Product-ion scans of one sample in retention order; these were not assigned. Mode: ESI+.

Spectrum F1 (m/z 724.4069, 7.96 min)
197.1280; 6 | 309.2802; 7 |
326.2319; 9 | 336.2356; 6 |
375.3218; 7 | 425.3177; 22 |
481.0971; 12 | 496.3433; 7 |
512.1720; 6 | 522.0744; 8 |
530.2700; 8 | 540.4200; 9 |
574.3253; 11 | 580.3008; 13 |
606.1423; 12 | 607.6021; 14 |
620.3593; 7 | 621.4291; 8 |
630.4254; 6 | 637.2997; 100 |
639.5288; 45 | 646.5081; 7 |
647.4739; 10 | 664.4584; 7 |
665.3906; 11 | 666.1772; 13 |
668.2589; 6 | 674.5585; 12 |
675.3743; 10 | 686.5236; 11 |
690.5295; 40 | 692.3597; 10 |
705.5341; 14 | 706.3212; 19 |
707.2723; 31 | 721.5596; 6

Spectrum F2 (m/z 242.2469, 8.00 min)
88.0838; 100 | 95.0883; 29 |
102.0988; 82 | 109.1289; 4 |
115.0400; 5 | 120.9142; 11 |
125.0033; 11 | 130.1003; 19 |
139.1801; 6 | 140.0801; 15 |
141.0450; 3 | 141.8658; 12 |
143.0746; 4 | 156.0577; 7 |
158.0732; 8 | 161.1105; 5 |
163.9319; 29 | 171.1324; 11 |
172.1323; 15 | 181.1140; 14 |
182.0251; 20 | 182.8856; 18 |
186.1455; 38 | 199.1925; 4 |
201.0563; 7 | 204.9878; 24 |
206.0885; 17 | 209.2686; 5 |
210.0853; 23 | 213.1038; 5 |
214.2372; 17 | 224.1670; 49

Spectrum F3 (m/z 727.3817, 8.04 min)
145.9054; 3 | 171.1457; 3 |
212.9535; 3 | 219.9311; 3 |
228.1016; 3 | 238.2220; 3 |
239.2078; 3 | 251.7207; 3 |
269.7199; 3 | 274.2303; 3 |
280.7161; 3 | 303.2525; 3 |
313.1213; 4 | 339.0845; 3 |
369.1819; 39 | 384.3820; 3 |
525.1469; 4 | 557.2010; 17 |
575.2833; 3 | 613.2670; 74 |
669.3297; 100 | 727.3715; 5

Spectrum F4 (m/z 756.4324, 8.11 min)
133.0854; 11 | 177.1123; 4 |
181.0257; 2 | 184.0728; 2 |
283.1073; 3 | 313.1190; 7 |
369.1817; 50 | 477.1807; 2 |
557.2039; 25 | 613.2678; 100 |
669.3303; 100

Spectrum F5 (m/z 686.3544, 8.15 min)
184.0820; 3 | 386.1757; 4 |
397.1776; 2 | 407.2192; 3 |
425.2751; 2 | 430.0520; 2 |
468.0690; 10 | 566.2178; 2 |
601.2866; 2 | 604.1379; 2 |
605.2422; 3 | 627.2806; 14 |
628.4547; 4 | 629.3719; 3 |
667.4241; 4 | 668.5225; 11 |
669.2919; 100

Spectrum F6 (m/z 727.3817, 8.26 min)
447.1754; 2 | 448.0401; 5 |
589.4366; 2 | 611.3888; 3 |
615.2827; 2 | 629.5134; 2 |
642.4164; 2 | 645.4706; 5 |
667.2406; 4 | 668.3571; 3 |
669.2870; 100 | 691.2929; 7 |
695.4223; 2

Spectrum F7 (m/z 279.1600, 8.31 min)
105.0733; 4 | 123.0252; 15 |
127.9955; 3 | 137.1190; 3 |
149.0266; 9 | 156.1697; 23 |
161.1671; 7 | 163.0082; 3 |
167.1239; 2 | 169.9779; 19 |
175.1756; 7 | 184.2129; 17 |
196.1646; 7 | 221.8430; 5 |
262.2449; 2 | 263.2690; 100 |
263.9366; 3 | 271.0912; 9

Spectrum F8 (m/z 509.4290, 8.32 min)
104.0237; 15 | 105.0958; 4 |
123.0577; 4 | 154.0918; 28 |
351.2675; 2 | 356.2432; 100 |
427.2110; 4 | 448.3663; 3 |
449.3433; 3 | 466.3041; 5 |
478.3446; 22 | 491.3613; 9

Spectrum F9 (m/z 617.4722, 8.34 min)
319.3842; 1 | 335.1946; 1 |
337.2310; 25 | 338.3050; 3 |
339.2437; 18 | 532.3627; 1 |
559.2794; 1 | 598.6743; 1 |
599.4799; 3 | 600.5457; 1 |
617.4653; 100

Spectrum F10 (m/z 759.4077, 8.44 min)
164.9201; 8 | 184.0736; 5 |
189.0322; 2 | 241.0623; 10 |
245.0937; 16 | 301.1559; 4 |
345.1421; 2 | 371.1985; 3 |
401.2081; 100 | 639.4561; 5 |
661.4324; 2 | 677.4030; 6 |
701.3560; 13

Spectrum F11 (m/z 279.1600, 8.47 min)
83.0468; 8 | 97.0874; 14 |
107.0544; 12 | 111.1052; 15 |
121.1112; 15 | 123.0486; 59 |
125.1615; 7 | 131.0634; 6 |
133.0051; 10 | 135.1542; 39 |
137.1494; 77 | 139.1193; 9 |
145.0414; 16 | 147.1801; 62 |
149.1705; 30 | 151.1458; 54 |
153.1722; 18 | 155.1256; 23 |
161.0070; 7 | 163.2126; 22 |
165.1495; 45 | 167.1834; 14 |
179.1976; 16 | 181.0635; 29 |
182.0385; 13 | 191.2317; 13 |
193.2195; 8 | 195.1801; 33 |
197.2232; 17 | 201.1799; 12 |
205.0674; 74 | 209.1808; 54 |
223.2724; 78 | 233.2358; 18 |
243.2227; 100 | 245.3054; 8

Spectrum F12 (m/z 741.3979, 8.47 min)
128.9532; 4 | 160.0090; 2 |
161.1342; 2 | 164.9204; 8 |
184.0731; 6 | 219.1738; 11 |
220.1779; 6 | 234.0047; 2 |
266.0152; 3 | 303.1657; 4 |
313.1175; 3 | 325.1467; 3 |
362.7551; 2 | 367.2110; 2 |
369.1816; 36 | 385.9251; 3 |
521.3300; 4 | 522.3345; 11 |
543.1898; 5 | 563.6199; 3 |
571.2203; 14 | 581.0636; 2 |
599.2501; 10 | 627.2829; 64 |
655.3211; 5 | 656.4261; 7 |
681.4189; 4 | 683.3455; 100

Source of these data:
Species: Homo sapiens
MS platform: LTQ Velos ETD
Study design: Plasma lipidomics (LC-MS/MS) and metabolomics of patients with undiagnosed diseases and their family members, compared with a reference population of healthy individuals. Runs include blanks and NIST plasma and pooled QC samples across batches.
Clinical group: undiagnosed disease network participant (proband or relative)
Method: LC-MS/MS lipidomics, positive mode
Material: blood plasma
Study: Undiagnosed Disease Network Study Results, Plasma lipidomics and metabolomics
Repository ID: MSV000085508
